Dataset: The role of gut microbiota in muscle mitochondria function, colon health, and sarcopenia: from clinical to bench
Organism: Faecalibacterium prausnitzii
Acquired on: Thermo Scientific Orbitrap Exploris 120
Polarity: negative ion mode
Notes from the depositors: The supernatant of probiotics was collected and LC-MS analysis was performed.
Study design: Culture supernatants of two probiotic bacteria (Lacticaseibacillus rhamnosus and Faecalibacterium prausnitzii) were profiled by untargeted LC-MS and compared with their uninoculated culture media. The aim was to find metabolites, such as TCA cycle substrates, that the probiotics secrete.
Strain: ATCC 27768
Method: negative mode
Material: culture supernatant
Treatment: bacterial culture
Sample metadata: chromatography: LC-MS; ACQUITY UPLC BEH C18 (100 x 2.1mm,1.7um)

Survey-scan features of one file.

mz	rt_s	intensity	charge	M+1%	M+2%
633.3	239	3.8e5	1	41	-
269.1	239	2.8e5	-	-	-
351.2	239	2.5e5	-	-	-
313.1	239	2.4e5	-	-	-
625.3	239	1.8e5	-	-	-
495.1	239	1.7e5	-	-	-
470.2	239	1.3e5	-	-	-
441.7	239	1.1e5	-	-	-
293.6	239	1.6e6	-	-	-
629.3	239	1.4e6	1	34	13
372.1	239	9.3e5	-	-	-
113.0	239	7.0e5	-	-	-
297.1	239	5.7e5	-	-	-
627.2	239	5.7e5	-	-	-
315.1	239	5.6e5	-	-	-
427.1	239	5.4e5	-	-	-
530.2	239	5.4e5	-	-	-
733.3	239	4.7e5	1	36	-
485.2	239	4.3e5	-	-	-
353.0	239	3.9e5	-	-	-
294.1	239	3.7e5	-	-	-
366.1	239	3.6e5	-	-	-
329.1	239	3.4e5	-	-	-
521.2	239	3.3e5	-	-	-
650.1	239	2.9e5	-	-	-
193.0	240	1.7e6	-	-	-
387.2	240	1.2e6	-	-	-
319.1	240	4.1e5	-	-	-
262.1	240	4.0e5	-	-	-
185.1	240	3.5e5	-	-	-
549.3	240	2.1e5	-	-	-
447.1	240	2.1e5	-	-	-
440.1	240	2.0e5	-	-	-
620.2	240	1.9e5	-	-	-
606.3	240	1.5e5	-	-	-
209.0	240	1.2e5	-	-	-
309.6	240	1.1e5	-	-	-
704.3	241	2.7e6	1	34	11
351.7	241	1.8e6	-	-	-
274.1	241	1.1e6	-	-	-
459.2	241	8.3e5	-	-	-
352.2	241	5.5e5	-	-	-
243.6	241	5.1e5	-	-	-
332.1	241	5.1e5	-	-	-
443.2	241	5.1e5	-	-	-
755.4	241	4.8e5	1	32	-
674.3	241	4.5e5	1	43	11
270.1	241	4.1e5	1	21	-
336.6	241	3.9e5	-	-	-
371.1	241	3.7e5	-	-	-
645.3	241	3.7e5	-	-	-
738.3	241	2.0e5	-	-	-
495.7	241	1.3e5	-	-	-
426.7	241	2.0e6	1	12	-
854.4	241	1.4e6	1	23	11
427.2	241	9.0e5	-	-	-
175.0	241	7.9e5	-	-	-
327.2	241	7.5e5	1	19	-
519.2	241	6.0e5	1	19	-
610.3	241	4.8e5	-	-	-
272.1	241	4.4e5	-	-	-
667.3	241	4.3e5	1	31	-
766.3	241	3.9e5	1	32	-
667.8	241	3.6e5	-	-	-
766.8	241	3.4e5	-	-	-
673.3	241	3.1e5	-	-	-
328.6	241	2.2e5	-	-	-
661.3	241	1.9e5	-	-	-
746.4	241	1.7e5	1	46	-
211.0	241	1.7e5	-	-	-
394.7	241	1.4e5	-	-	-
374.2	242	2.3e6	1	14	-
260.1	242	2.1e6	-	-	-
613.3	242	1.4e6	1	37	17
255.2	242	5.2e5	1	22	-
339.0	242	4.8e5	1	12	-
394.2	242	4.1e5	-	-	-
158.1	242	3.3e5	-	-	-
283.3	242	3.1e5	1	24	-
356.1	242	2.6e5	-	-	-
724.3	242	2.4e5	-	-	-
361.7	242	2.4e5	-	-	-
399.2	242	2.3e5	-	-	-
789.4	242	2.1e5	-	-	-
477.7	242	1.2e5	-	-	-
681.3	242	1.2e5	-	-	-
244.1	243	1.9e6	-	-	-
580.8	243	1.1e6	-	-	-
202.0	243	8.5e5	-	-	-
602.2	243	6.6e5	1	35	9
357.1	243	6.5e5	-	-	-
412.2	243	4.8e5	-	-	-
557.2	243	4.0e5	-	-	-
721.8	243	2.9e5	-	-	-
273.1	243	2.8e5	-	-	-
690.3	243	2.4e5	-	-	-
477.2	243	2.0e5	1	40	-
449.6	243	1.8e5	-	-	-
412.7	243	1.8e5	-	-	-
585.3	243	1.4e5	-	-	-
628.3	243	1.2e5	-	-	-
574.8	243	2.5e6	-	-	-
607.2	243	1.2e6	1	26	27
229.1	243	1.1e6	1	27	-
242.1	243	9.1e5	-	-	-
583.2	243	7.7e5	-	-	-
1149.6	243	7.4e5	1	55	23
359.2	243	5.5e5	-	-	-
171.0	243	5.3e5	-	-	-
377.1	243	4.7e5	-	-	-
657.3	243	4.1e5	-	-	-
369.0	243	3.0e5	1	20	-
186.0	243	2.9e5	-	-	-
701.3	243	2.8e5	-	-	-
825.4	243	2.8e5	-	-	-
715.3	243	2.7e5	1	57	-
714.3	243	2.2e5	-	-	-
775.3	243	1.9e5	-	-	-
434.2	243	1.7e5	-	-	-
300.1	243	1.4e5	-	-	-
266.1	244	2.4e6	-	-	-
531.2	244	8.5e5	1	46	-
266.6	244	6.0e5	-	-	-
358.1	244	5.2e5	-	-	-
360.1	244	4.8e5	-	-	-
556.2	244	3.4e5	-	-	-
509.2	244	3.0e5	-	-	-
411.1	244	2.0e5	-	-	-
628.8	244	1.6e5	-	-	-
495.2	244	1.3e5	-	-	-
461.2	245	2.2e6	-	-	-
445.2	245	1.2e6	-	-	-
470.2	245	1.1e6	-	-	-
698.3	245	8.4e5	1	40	11
429.2	245	8.0e5	-	-	-
188.0	245	5.6e5	-	-	-
284.1	245	5.5e5	-	-	-
470.7	245	5.2e5	-	-	-
685.3	245	5.0e5	1	43	-
731.3	245	4.9e5	1	38	-
365.2	245	4.7e5	-	-	-
225.1	245	4.7e5	-	-	-
379.1	245	4.5e5	1	21	-
361.1	245	4.0e5	-	-	-
941.5	245	3.6e5	1	50	-
438.1	245	3.6e5	-	-	-
391.1	245	3.5e5	-	-	-
145.1	245	3.4e5	-	-	-
320.1	245	3.2e5	-	-	-
330.1	245	3.1e5	-	-	-
184.1	245	3.0e5	-	-	-
670.3	245	2.9e5	-	-	-
633.3	245	2.5e5	1	34	-
411.2	245	2.4e5	-	-	-
289.1	245	2.2e5	-	-	-
413.1	245	2.0e5	-	-	-
442.2	245	2.0e5	-	-	-
449.2	245	1.9e5	-	-	-
406.2	245	1.8e5	-	-	-
687.3	245	1.8e5	-	-	-
246.1	245	2.0e6	-	-	-
609.3	245	1.1e6	-	-	-
397.0	245	1.0e6	-	-	-
490.2	245	9.0e5	1	21	-
392.1	245	7.9e5	-	-	-
609.8	245	6.0e5	-	-	-
711.4	245	4.6e5	1	46	-
538.2	245	3.3e5	1	36	-
283.2	245	2.5e5	-	-	-
617.2	245	2.1e5	-	-	-
538.7	245	1.8e5	-	-	-
144.0	245	1.6e5	-	-	-
468.1	245	1.5e5	-	-	-
498.1	245	1.4e5	-	-	-
314.6	246	1.2e6	-	-	-
651.3	246	1.2e6	1	34	6
439.1	246	8.8e5	-	-	-
421.0	246	3.1e5	-	-	-
420.7	246	3.0e5	-	-	-
313.1	246	2.7e5	-	-	-
749.3	246	1.7e5	1	43	-
438.6	246	1.1e5	-	-	-
463.2	247	1.9e6	1	17	-
304.1	247	1.5e6	-	-	-
462.2	247	1.5e6	-	-	-
573.3	247	1.3e6	-	-	-
644.3	247	1.2e6	1	39	-
174.9	247	9.1e5	-	-	-
558.1	247	7.6e5	-	-	-
216.9	247	5.4e5	-	-	-
444.2	247	4.8e5	-	-	-
288.0	247	4.0e5	-	-	-
728.3	247	3.0e5	-	-	-
324.5	247	2.3e5	-	-	-
671.3	247	2.3e5	-	-	-
348.7	247	2.2e5	-	-	-
742.3	247	2.1e5	-	-	-
237.0	247	1.9e5	-	-	-
494.7	247	1.7e5	-	-	-
455.1	247	1.3e5	-	-	-
